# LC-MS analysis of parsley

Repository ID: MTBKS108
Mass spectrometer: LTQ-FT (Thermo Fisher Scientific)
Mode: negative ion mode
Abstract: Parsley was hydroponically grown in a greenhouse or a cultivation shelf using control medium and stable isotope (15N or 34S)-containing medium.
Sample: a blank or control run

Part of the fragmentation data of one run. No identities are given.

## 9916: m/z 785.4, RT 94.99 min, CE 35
strong (>30%): 454.2 455.3
medium (5-30%): 748.7 749.7

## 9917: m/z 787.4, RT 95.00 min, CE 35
strong (>30%): 456.3 457.3
medium (5-30%): 441.3 454.3 455.2 749.4 750.6 751.7 770.2
weak (<5%): 768.8

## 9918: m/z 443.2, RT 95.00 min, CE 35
strong (>30%): 387.4
medium (5-30%): 335.4 353.3 371.0 383.2 388.3 389.4 397.3 399.4 401.3 407.3 424.5 425.3 426.0

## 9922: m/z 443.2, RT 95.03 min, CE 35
strong (>30%): 387.4 425.2
medium (5-30%): 237.3 293.0 313.4 337.6 351.3 353.3 388.6 389.4 397.2 398.9 399.5 405.3

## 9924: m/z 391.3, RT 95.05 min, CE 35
strong (>30%): 345.3 373.4
medium (5-30%): 317.2 327.4 337.2 372.8 374.5 375.4
weak (<5%): 371.3

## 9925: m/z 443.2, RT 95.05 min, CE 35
strong (>30%): 271.3 381.1
medium (5-30%): 335.3 341.5 353.5 355.3 357.3 388.4 389.4 390.2 400.1 409.3 426.6 427.3

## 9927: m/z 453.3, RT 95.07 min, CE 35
strong (>30%): 407.4
medium (5-30%): 435.1

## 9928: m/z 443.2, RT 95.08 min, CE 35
strong (>30%): 387.4 389.6 407.3
medium (5-30%): 277.4 293.2 313.1 337.4 353.3 388.8 397.3 398.4 399.4 424.3 425.4

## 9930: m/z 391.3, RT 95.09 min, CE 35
strong (>30%): 345.2 373.3
medium (5-30%): 327.3 337.2 372.2 374.8
weak (<5%): 347.4 371.4 375.4

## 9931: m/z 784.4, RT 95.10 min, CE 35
strong (>30%): 454.2 455.3
medium (5-30%): 748.5 749.7 767.4 768.4

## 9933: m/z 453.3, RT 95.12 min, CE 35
strong (>30%): 407.4
medium (5-30%): 435.0

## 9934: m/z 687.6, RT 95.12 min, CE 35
strong (>30%): 641.8
medium (5-30%): 669.1
weak (<5%): 671.2

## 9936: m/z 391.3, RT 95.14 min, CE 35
strong (>30%): 345.3 373.2
medium (5-30%): 327.3 337.3 347.1 374.4

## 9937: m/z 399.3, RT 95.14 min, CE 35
strong (>30%): 382.0
medium (5-30%): 325.5 327.3 337.5 343.5 345.5 353.1 355.3 364.0 381.2

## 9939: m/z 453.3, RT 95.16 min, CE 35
strong (>30%): 407.3
medium (5-30%): 434.9

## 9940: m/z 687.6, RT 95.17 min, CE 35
strong (>30%): 641.7
medium (5-30%): 670.4 671.4
weak (<5%): 669.1

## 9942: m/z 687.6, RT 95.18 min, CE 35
strong (>30%): 642.8
medium (5-30%): 434.8 581.0 641.9 670.1
weak (<5%): 465.5

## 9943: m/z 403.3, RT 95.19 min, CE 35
strong (>30%): 385.2 387.4
medium (5-30%): 149.0 153.0 334.8 339.4 347.3 357.0 359.3 386.2 393.9

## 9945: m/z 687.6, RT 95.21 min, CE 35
strong (>30%): 641.8
medium (5-30%): 641.2 669.3 671.1
weak (<5%): 678.1 687.7

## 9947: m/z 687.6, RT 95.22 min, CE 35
strong (>30%): 641.9 642.8
medium (5-30%): 560.3 581.2 606.2 669.6 671.1 687.7
weak (<5%): 604.2 680.1

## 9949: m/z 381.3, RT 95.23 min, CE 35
strong (>30%): 319.3 335.2 337.2 345.3 363.2 363.9
medium (5-30%): 119.0 212.3 251.6 313.4 321.5 327.1 353.5 365.4

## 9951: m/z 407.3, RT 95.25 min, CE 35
strong (>30%): 389.3
medium (5-30%): 343.4

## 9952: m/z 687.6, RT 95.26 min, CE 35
strong (>30%): 642.8
medium (5-30%): 580.9 642.2 669.9 670.8 672.6

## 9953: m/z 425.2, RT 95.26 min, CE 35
strong (>30%): 407.3
medium (5-30%): 327.3 328.5 351.5 353.2 355.3 370.4 371.4 379.3 380.9 381.5 389.3 408.4 425.2

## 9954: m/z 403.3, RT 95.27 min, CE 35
strong (>30%): 385.0 385.8 387.5
medium (5-30%): 149.0 185.0 261.1 339.2 345.0 357.0 359.6 366.9 375.1 386.9 399.2

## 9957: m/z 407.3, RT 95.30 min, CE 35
strong (>30%): 389.4
medium (5-30%): 343.4

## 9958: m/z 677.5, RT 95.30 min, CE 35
strong (>30%): 605.4 631.1 659.7 660.4 669.4 674.8
medium (5-30%): 339.3 434.7 573.2 617.4 641.4 656.6 657.4 677.9

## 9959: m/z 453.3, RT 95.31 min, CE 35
strong (>30%): 408.4
medium (5-30%): 407.3 435.9

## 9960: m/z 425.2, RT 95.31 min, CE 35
strong (>30%): 407.4
medium (5-30%): 301.4 335.2 353.3 363.3 371.2 379.2 381.4 405.2 408.5
weak (<5%): 172.8 277.6 365.8 380.2

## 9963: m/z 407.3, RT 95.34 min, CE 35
strong (>30%): 389.4
medium (5-30%): 343.4
